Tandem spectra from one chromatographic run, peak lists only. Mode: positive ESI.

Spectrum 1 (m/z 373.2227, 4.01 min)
Tall (over 30%): [125.0938 149.0586 245.1377 355.2137 373.2265]
Medium (10 to 30%): [108.0898 111.0774 117.0710 127.0641 135.0787 137.0623 137.0968 139.0761 147.1157 173.0954 181.1181 191.1593 197.0842 216.1275 222.1717 225.1415 226.1508 231.1150 235.0614 239.1507 252.0751 255.1140 259.0981 269.1252 277.0747 315.1327 321.1708 353.2325 354.2112 356.2165 371.1750]

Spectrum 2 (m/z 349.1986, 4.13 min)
Tall (over 30%): [349.1992]
Medium (10 to 30%): [92.0547 119.0840 133.1015 135.1140 143.1237 149.0920 167.1043 175.1117 179.1093 187.1067 195.1067 213.0464 238.0941 295.2209 296.1837 315.1935 347.1437]
Short (up to 10%): [101.0212 141.1661 151.1063 161.1367 165.1201 173.1204 178.0844 180.0728 181.1200 185.1307 191.1055 192.1139 265.1449 274.0813 301.0985 306.2051 329.1312 347.2144]

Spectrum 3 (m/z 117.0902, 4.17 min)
Tall (over 30%): [116.0663 116.8452]

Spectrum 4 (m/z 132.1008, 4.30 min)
Tall (over 30%): [86.0949 132.1010]
Medium (10 to 30%): [106.1065 109.0258]
Short (up to 10%): [86.0269 87.0959 93.9680 97.0765 103.0512 113.9581 114.9704]

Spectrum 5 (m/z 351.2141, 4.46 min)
Tall (over 30%): [351.2144]
Medium (10 to 30%): [100.0566 105.0303 107.0836 107.1165 139.0792 149.1262 151.0986 163.1086 167.1040 168.1225 169.0869 175.0905 176.0651 197.1085 198.1452 225.1058 230.0905 231.1676 233.1575 238.9849 243.1762 250.1882 254.1339 255.1522 259.0535 259.0854 266.1821 289.1991 296.2253 307.1595 317.2030 333.3040 334.2397 349.1463 349.2057]

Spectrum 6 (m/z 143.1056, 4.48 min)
Tall (over 30%): [143.1056]
Medium (10 to 30%): [97.0972 107.0851]
Short (up to 10%): [87.0421 91.0372 106.0718 125.0264 125.0917]

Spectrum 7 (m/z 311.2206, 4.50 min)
Tall (over 30%): [81.0705 84.0800 85.0305 95.0812 105.0669 109.0695 109.0965 111.0788 111.1177 123.0777 135.1154 139.1075 141.0671 151.0719 155.1067 157.1073 173.1176 179.1139 189.1156 191.1089 193.1183 209.1476 231.1674 241.1436 253.2503 257.1562 269.1739 277.2137 291.1989 293.2101 294.2092 295.1947 295.2274 311.2203]
Medium (10 to 30%): [99.0408 127.0371]

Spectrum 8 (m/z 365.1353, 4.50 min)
Tall (over 30%): [365.1356]
Medium (10 to 30%): [95.0852 163.1081 194.1196 210.1176 221.1239 260.0908 282.1668 287.1517 289.7602 363.1833]
Short (up to 10%): [93.0684 107.0480 113.0961 119.0928 147.0313 167.0775 188.1422 192.0810 193.1597 199.1031 212.1278 219.1302 223.1266 233.1846 249.1421 257.1913 261.1241 267.2044 273.1543 275.1694 278.1476 280.1503 301.2014 311.2628 329.2108]

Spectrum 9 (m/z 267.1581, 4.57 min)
Tall (over 30%): [111.0758 149.1018 267.1552]
Medium (10 to 30%): [95.0840 97.0648 99.0411 109.0653 119.0863 121.0641 121.1144 123.1222 126.0934 127.0730 143.1120 169.1265 171.1229 173.1363 183.1025 192.1114 195.1013 205.0484 207.1345 209.1189 209.1563 218.0869 221.1476 222.1686 225.1338 231.1040 233.1908 235.0887 236.1506 248.2456 249.1559 249.2614 259.1076]

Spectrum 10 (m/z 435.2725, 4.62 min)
Tall (over 30%): [435.2708]
Medium (10 to 30%): [415.2365 433.2192 433.2583]
Short (up to 10%): [97.0590 112.0480 137.1356 139.0557 147.1157 156.1148 157.1198 163.0730 206.0774 225.0981 225.1415 227.1255 229.1418 234.0842 245.1390 257.1564 273.1643 283.1362 291.1630 298.9788 307.2037 315.2386 318.1783 341.1804 366.1938 383.1780 397.2145 399.2383 403.2504 416.2495 417.1939 419.1719]

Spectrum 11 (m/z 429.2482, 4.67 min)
Tall (over 30%): [101.0611 109.0632 122.0393 163.0736 165.0588 165.1244 171.1202 179.1068 189.1243 209.1290 233.0744 259.1330 271.1536 280.1534 323.0541 341.8595 375.1678 377.2622 393.2725 395.2791 409.2490 411.2422 429.2474]
Medium (10 to 30%): [98.1055 113.0918 135.1015 149.1333 153.0943 164.0745 224.1372 227.1394 241.9065 263.1548 391.1827 413.2583 427.2589]

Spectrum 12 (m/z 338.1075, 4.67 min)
Tall (over 30%): [338.1088]
Medium (10 to 30%): [102.9947 133.0965 178.9968 305.2095 315.1534 317.6604]
Short (up to 10%): [93.0703 109.0652 117.0881 127.0785 129.0547 137.0958 139.0743 149.0580 161.1266 163.0576 172.0889 173.0812 173.1178 175.0718 179.1015 180.1128 187.1158 195.8348 215.1523 223.1651 241.0848 249.1074 251.1981 273.0720 275.1693 287.1503 303.1933 321.2559 336.1609]

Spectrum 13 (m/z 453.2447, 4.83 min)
Tall (over 30%): [453.2462]
Medium (10 to 30%): [211.0860 451.2199 451.2603]
Short (up to 10%): [101.0632 135.1177 145.1002 168.1326 181.0853 184.0775 218.1044 227.1245 242.1046 246.1827 249.1138 257.1434 262.1465 263.1678 267.1619 268.1736 275.1697 277.2119 281.1793 307.2462 312.7023 317.1647 320.1968 321.1718 324.1735 330.2394 334.2686 351.2227 407.1995 435.3186 437.3082 451.1617]

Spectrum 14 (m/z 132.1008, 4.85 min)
Tall (over 30%): [86.0961 132.1019]
Medium (10 to 30%): [87.0975 87.1107]
Short (up to 10%): [113.9560]

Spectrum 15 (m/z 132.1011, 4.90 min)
Tall (over 30%): [86.0945 132.1015]
Medium (10 to 30%): [113.9624]
Short (up to 10%): [87.0459 87.0960 113.0581]

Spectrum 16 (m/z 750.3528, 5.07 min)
Tall (over 30%): [97.0640 112.0879 117.0688 121.0641 127.0714 175.1130 183.1160 195.1138 209.1135 211.1504 212.1490 225.1265 235.1502 253.1565 261.1545 271.1688 293.1335 307.7065 312.2035 313.1807 314.1824 345.1978 363.2347 373.2014 382.8847 421.2539 429.2372 436.2377 547.3171 553.2590 613.2861 614.2811 673.3078 674.2985 748.3934 750.3480]

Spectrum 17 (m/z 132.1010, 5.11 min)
Tall (over 30%): [86.0947 132.1023]
Medium (10 to 30%): [87.0995 113.9623]

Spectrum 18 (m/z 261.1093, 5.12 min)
Tall (over 30%): [261.1107]
Short (up to 10%): [95.0870 118.0903 121.0990 149.1343 151.1817 155.1053 161.0937 162.0943 167.1107 177.0843 183.0996 188.1041 191.0710 191.1457 191.1727 199.1646 199.7907 200.8542 202.9698 203.0576 207.1714 209.1905 209.7976 219.1358 225.1441 226.1623 227.1621 241.1001 244.1251 245.1729 258.8577 258.9697]

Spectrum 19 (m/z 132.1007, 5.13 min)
Tall (over 30%): [86.0972 132.1018]
Medium (10 to 30%): [87.1008 113.9611]
Short (up to 10%): [78.9511 105.9959]

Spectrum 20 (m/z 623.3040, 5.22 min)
Tall (over 30%): [623.3038]
Medium (10 to 30%): [97.0628 155.0832 167.1096 227.1285 249.1871 253.1396 285.1867 336.2304 337.1062 365.1379 435.2032 620.3943 621.3475 621.3979]
Short (up to 10%): [101.0952 123.0869 141.0694 149.0629 153.1239 159.1197 161.0932 176.1388 179.1379 193.1238 273.1510 282.1468 295.1824 307.1890 333.1030 338.1358 407.1832 590.3794 604.3743 605.3553 621.3030]

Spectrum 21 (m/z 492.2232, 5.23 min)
Tall (over 30%): [149.0233 163.0743]
Medium (10 to 30%): [105.0324 117.0917 149.0603 164.0779 237.0760 295.1222 341.0991 369.1338 475.1895]
Short (up to 10%): [85.0622 97.0981 143.1262 149.0848 163.1110 177.0686 185.0768 188.1277 193.0842 209.1505 211.1003 221.1145 225.0519 237.1260 263.0775 267.1703 283.1456 299.2570 317.2013 366.2277 370.1357 457.3433 459.2777 459.3072 490.3148]

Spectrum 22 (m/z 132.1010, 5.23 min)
Tall (over 30%): [86.0943 132.1006]
Short (up to 10%): [87.0967 89.0641 113.9645]

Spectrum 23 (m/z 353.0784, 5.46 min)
Tall (over 30%): [279.2335 353.0791]
Medium (10 to 30%): [81.0653 93.0685 96.0881 105.0323 111.0423 123.0781 123.1156 135.0785 149.0582 157.0974 177.0925 177.1243 177.1640 195.1402 210.1522 226.1747 227.1473 236.1751 251.2047 259.2133 262.1789 288.2329 293.2084 293.2458 307.2429 317.2369 327.1799 333.1721 337.1570 337.2519 339.2444 351.2404 351.2776]
Short (up to 10%): [209.1506]

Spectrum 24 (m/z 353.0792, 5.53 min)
Tall (over 30%): [79.9612 95.0872 105.0309 122.1624 124.1235 131.0862 133.1035 145.1046 147.0747 167.1110 169.1033 171.0840 173.0931 175.2141 177.1190 209.1600 233.0269 235.1284 261.2253 275.2116 277.1553 279.2357 334.2870 336.2160 337.1958 351.2078 351.3410 353.0830]
Medium (10 to 30%): [119.0581 155.1006 166.1718 183.1376 184.0776 305.2080 317.2853 337.2375]

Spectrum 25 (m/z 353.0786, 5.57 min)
Tall (over 30%): [101.0612 121.0969 125.1065 129.0548 139.9713 149.0581 159.1169 167.1418 175.1482 181.1549 182.1113 209.1131 212.1163 214.0546 219.1361 233.2271 243.2137 261.2209 263.2388 271.1375 277.1837 292.1371 309.2181 336.2486 337.2299 351.2134 353.0805]
Medium (10 to 30%): [155.0708 177.1268 219.0920 230.9921 235.1680 244.2279 296.1429 315.1396 351.1173]

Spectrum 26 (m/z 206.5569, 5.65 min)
Tall (over 30%): [91.0583 105.0323 108.9721 115.0794 153.0282 160.9915 179.0032 189.1229 195.0485 196.1274 197.0068 198.0138 202.0199]
Medium (10 to 30%): [105.0772 106.0330 123.0760 141.0885 148.0867 149.0923 153.9912 165.1128 166.1028]
Short (up to 10%): [172.1101]

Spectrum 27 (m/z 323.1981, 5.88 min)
Tall (over 30%): [136.9991 211.0738 267.1363 323.1980]
Medium (10 to 30%): [155.0094]
Short (up to 10%): [106.9087 109.0030 110.1099 111.0422 129.0525 133.0992 137.8370 138.0021 144.0671 155.1104 159.1169 161.0938 178.0831 179.0873 180.8633 193.0633 194.9263 212.0772 223.0791 229.0806 243.1573 244.9895 249.1226 249.1922 250.1250 250.3137 251.0741 267.1741 279.0965 313.1523 321.2489]

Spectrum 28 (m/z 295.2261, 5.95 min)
Tall (over 30%): [97.1039 109.0978 119.0949 125.0975 127.1090 137.1284 151.1134 151.1452 157.0972 163.1084 167.1237 178.1361 179.1465 180.1422 181.1227 182.0435 183.1643 207.1286 218.1983 222.1922 223.1532 226.9434 229.1919 235.1677 243.2068 248.2328 255.1105 255.1549 260.2106 261.2203 277.2122 277.2696 277.9121 279.1728 279.2291 293.2069]

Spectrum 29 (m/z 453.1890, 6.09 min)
Tall (over 30%): [453.1888]
Medium (10 to 30%): [295.0735 451.3020]
Short (up to 10%): [105.0383 105.0709 111.0757 121.1056 141.1307 153.0918 158.1079 181.0798 182.8577 192.1443 193.1273 211.2080 219.1385 221.1208 229.1538 235.2063 245.0984 248.1796 250.0998 251.1981 256.1561 259.0754 277.2187 282.2780 291.2304 318.0041 324.1805 331.1476 353.2532 390.8132 437.3432 438.3589 450.3194]

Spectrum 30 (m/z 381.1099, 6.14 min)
Tall (over 30%): [381.1096]
Medium (10 to 30%): [95.0482 95.0812 111.0798 116.0707 147.1179 151.0717 175.0132 184.0780 187.1157 279.1925 319.2657 322.3093 337.1893 363.2207 363.3154]
Short (up to 10%): [78.0335 109.0631 112.0814 133.0872 157.0797 167.0901 167.1261 195.1427 217.0955 250.1908 253.1962 297.1456 320.2091 324.1696 337.2258 343.2758 365.1288 365.2731 379.1089 379.3063]

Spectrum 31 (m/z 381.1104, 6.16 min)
Tall (over 30%): [322.3080 381.1127]
Medium (10 to 30%): [83.0443 97.0668 103.0776 123.1157 127.1089 143.1120 151.1066 163.1162 176.1494 183.0999 189.1091 189.1610 196.1245 198.1340 209.2053 213.1802 227.1354 241.0728 249.2489 257.2233 263.1938 264.1492 278.1776 286.7231 287.1978 305.2532 339.1786 343.2727 355.3054 358.2190 361.2993 365.2641 379.1793 379.3032]

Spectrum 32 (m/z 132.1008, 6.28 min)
Tall (over 30%): [86.0950 132.1012]
Medium (10 to 30%): [87.0960 94.9300 113.9664]
Short (up to 10%): [86.1171 117.9586]

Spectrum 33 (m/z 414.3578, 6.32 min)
Tall (over 30%): [132.1004 309.2796 414.3601]
Medium (10 to 30%): [310.2806]
Short (up to 10%): [107.0486 110.1037 118.0879 119.0885 121.0663 140.0702 141.0175 157.0799 159.0342 163.1161 169.0091 177.1123 192.1004 200.1508 215.0086 223.1624 229.1439 249.1422 263.2776 271.0745 271.2260 272.0975 281.1361 292.1270 323.2601 331.2591 344.7548 379.3164 388.2282 397.3073 397.3522 401.2195]

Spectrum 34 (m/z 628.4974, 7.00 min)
Tall (over 30%): [628.4998]
Medium (10 to 30%): [89.0607 133.0842 177.1127 413.3757 611.4737]
Short (up to 10%): [117.0923 123.1205 128.1508 163.0764 171.1175 180.0861 197.1304 223.1442 261.1100 285.2831 311.2697 337.1073 395.3651 396.3679 409.1263 412.1479 415.2572 425.3391 431.3903 432.3884 445.3580 463.3754 487.2726 507.1896 545.4012 612.4824 625.3744 626.3675 626.4393 626.4856]

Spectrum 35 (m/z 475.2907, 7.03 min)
Tall (over 30%): [109.0964 132.1009 141.0161 149.1308 159.0270 163.0764 169.0131 187.0237 215.0193 271.0811 272.0808 299.1516 401.2161 415.2652 425.3760 457.3412 464.8139 473.3211]
Medium (10 to 30%): [81.0706 118.0861 119.0862 123.0064 155.1103 176.1544 177.1077 187.1491 227.1230 275.2706 301.2132 328.1438 362.2175 417.2525 431.3249 444.3351 468.8392 473.3509]

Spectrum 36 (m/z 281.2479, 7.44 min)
Tall (over 30%): [83.0845 95.0831 97.0647 107.0842 111.1168 119.0833 123.1154 135.1083 147.1154 149.1301 151.1084 161.1317 165.1616 169.1262 171.1409 189.1674 191.1831 193.1539 197.1499 211.1656 219.2095 245.2272 246.2260 261.2394 263.2402 264.2383]
Medium (10 to 30%): [81.0670 94.0682 97.1014 139.1445 162.1297 167.1441 175.1453 183.1352 211.9365 251.1696]

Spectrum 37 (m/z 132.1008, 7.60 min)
Tall (over 30%): [86.0946 132.1019]
Medium (10 to 30%): [87.1033 89.0322 100.0127 109.0196 110.0128 111.0191 112.0167 124.8330 126.9698]

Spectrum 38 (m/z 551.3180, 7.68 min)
Tall (over 30%): [551.3197]
Short (up to 10%): [101.0571 107.0505 113.1277 140.1100 141.0858 163.0702 177.1134 188.0986 193.0076 193.0849 194.0113 201.1698 207.0684 207.1027 272.0971 273.2525 275.1429 291.1862 297.1422 314.2763 449.2495 451.2698 456.2636 477.2317 477.2592 478.2434 495.2373 513.3775 514.3896 518.4297 522.2811 531.3833 549.0782 549.3411 549.3719]

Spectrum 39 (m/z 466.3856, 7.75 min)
Tall (over 30%): [466.3867]
Medium (10 to 30%): [464.3690]
Short (up to 10%): [97.1040 99.1195 104.1378 111.1219 121.0991 125.1287 143.1405 157.0874 176.1309 188.0989 210.1147 228.7439 229.1890 246.0830 249.2237 259.1649 261.1113 269.9507 274.2659 276.2645 282.9889 283.2464 397.2372 403.4418 410.4673 423.2636 445.3879 445.4634 447.3456 447.3912 450.3879 451.3587 458.3387 463.3827]

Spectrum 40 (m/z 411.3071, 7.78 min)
Tall (over 30%): [411.3075]
Medium (10 to 30%): [89.0585 98.9826 111.0506 119.0867 121.1101 129.0525 130.0866 135.1200 157.1073 159.1194 165.1688 175.1061 187.0354 207.1344 210.7693 225.2577 227.2281 233.2241 252.2454 267.2857 283.2397 301.2928 315.8563 325.2876 355.3127 365.3193 392.3476 393.2799 409.2921 409.3464]
Short (up to 10%): [109.1006 181.1496 195.1179 285.1834 388.1968]

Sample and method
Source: Homo sapiens
Mass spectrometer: maXis
Preparation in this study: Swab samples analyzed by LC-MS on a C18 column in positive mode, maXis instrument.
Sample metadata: material: skin swab, eye; method: C18 column, positive mode, maXis
Study: Surferbiome London
